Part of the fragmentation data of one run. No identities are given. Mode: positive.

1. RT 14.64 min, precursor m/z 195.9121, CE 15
60.9854 [37], 89.9408 [87], 113.9638 [61], 117.9328 [59], 118.9219 [48], 120.9540 [35], 138.9631 [46], 139.8907 [35], 139.9722 [63], 148.9051 [83], 156.0391 [33], 157.8583 [41], 166.9188 [80], 175.0951 [100]

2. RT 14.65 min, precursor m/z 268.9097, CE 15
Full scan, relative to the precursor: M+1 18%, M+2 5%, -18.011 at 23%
81.0005 [24], 112.9000 [28], 123.8701 [26], 132.9039 [25], 142.9302 [29], 155.8608 [40], 164.9046 [29], 184.8760 [36], 198.9321 [47], 208.8816 [32], 210.9259 [29], 212.8268 [25], 228.8887 [100], 241.1428 [37]

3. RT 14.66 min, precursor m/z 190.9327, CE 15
90.9460 [47], 98.9351 [36], 130.9251 [32], 132.9039 [56], 134.8941 [56], 134.9404 [30], 135.0425 [26], 150.9166 [36], 152.9135 [65], 156.1330 [100], 176.1355 [86], 178.9351 [36]

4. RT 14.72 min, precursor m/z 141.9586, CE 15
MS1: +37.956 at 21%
76.9991 [51], 100.9559 [100], 102.9529 [32], 129.0665 [43], 138.8896 [85]

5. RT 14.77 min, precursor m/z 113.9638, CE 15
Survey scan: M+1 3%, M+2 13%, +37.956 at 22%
53.9019 [100], 59.0007 [75], 60.9847 [40], 98.0970 [69], 108.0060 [55]

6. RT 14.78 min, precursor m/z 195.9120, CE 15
55.9344 [16], 82.9483 [34], 90.9845 [37], 108.0510 [24], 121.9595 [19], 122.9485 [21], 122.9532 [35], 125.0047 [40], 125.8938 [17], 132.9374 [16], 138.9614 [100], 140.9141 [19], 150.0648 [20], 171.9504 [15]

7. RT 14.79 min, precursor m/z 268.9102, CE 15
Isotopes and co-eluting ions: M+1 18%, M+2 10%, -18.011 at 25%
112.8994 [84], 135.8708 [51], 149.9115 [76], 152.8641 [63], 177.9025 [37], 189.8739 [37], 204.8399 [37], 205.8451 [100], 208.8779 [49], 212.8237 [39], 212.8843 [55], 228.9186 [63], 257.8885 [47], 266.7935 [61]

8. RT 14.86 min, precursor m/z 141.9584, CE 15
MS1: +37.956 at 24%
97.9677 [100]

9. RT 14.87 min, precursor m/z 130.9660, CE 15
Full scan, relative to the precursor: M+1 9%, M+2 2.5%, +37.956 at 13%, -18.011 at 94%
115.9638 [100]

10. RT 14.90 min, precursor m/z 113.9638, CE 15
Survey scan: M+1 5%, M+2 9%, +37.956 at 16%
54.9535 [100], 57.9610 [37], 68.4631 [27], 70.4681 [52], 70.5039 [50], 71.2498 [45], 76.1963 [35], 81.1357 [35], 81.1675 [39], 82.8309 [30], 93.1481 [34], 106.3102 [37], 109.9258 [95], 111.1623 [77]

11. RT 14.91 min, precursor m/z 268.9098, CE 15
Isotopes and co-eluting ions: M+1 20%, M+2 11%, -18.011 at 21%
51.9288 [72], 130.9085 [53], 133.9812 [60], 146.9004 [57], 149.9073 [80], 157.8903 [61], 182.9344 [100], 183.9371 [55], 191.0436 [65], 198.8289 [62], 203.8585 [85], 210.8802 [87], 211.8825 [83], 224.8810 [58]

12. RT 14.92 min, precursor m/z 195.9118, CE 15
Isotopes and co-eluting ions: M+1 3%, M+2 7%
117.9357 [56], 120.9265 [100], 120.9545 [51], 120.9638 [80], 135.0442 [56], 138.9527 [67], 138.9632 [58], 139.0069 [56], 148.9071 [49], 154.1239 [56], 156.9709 [49], 159.8738 [100], 178.0838 [56], 179.1076 [47]

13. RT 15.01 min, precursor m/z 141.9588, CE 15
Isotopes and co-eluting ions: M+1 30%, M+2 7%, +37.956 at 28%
54.9272 [100], 58.0644 [81]

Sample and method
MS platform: Waters SYNAPT G2-S
